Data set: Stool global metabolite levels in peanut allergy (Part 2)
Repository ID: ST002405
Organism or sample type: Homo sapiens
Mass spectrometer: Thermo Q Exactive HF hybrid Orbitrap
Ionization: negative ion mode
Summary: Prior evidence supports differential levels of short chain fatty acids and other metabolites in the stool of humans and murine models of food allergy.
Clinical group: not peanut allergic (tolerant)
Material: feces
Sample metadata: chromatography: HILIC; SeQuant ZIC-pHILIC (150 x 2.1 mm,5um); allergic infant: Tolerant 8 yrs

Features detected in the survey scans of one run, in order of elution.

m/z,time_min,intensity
111.019,29.12,4.6e4
96.969,29.15,1.0e5
133.086,29.19,4.9e4
120.972,29.19,4.6e4
134.960,29.21,9.9e4
101.023,29.25,5.7e4
89.009,29.32,6.1e4
89.039,29.34,7.6e4
89.008,29.38,8.0e4
101.023,29.51,5.6e4
120.972,29.62,4.6e4
89.038,29.64,7.5e4
93.018,29.64,5.5e4
89.039,29.73,5.7e4
140.965,29.81,1.2e5
133.086,29.87,5.4e4
93.018,29.87,4.8e4
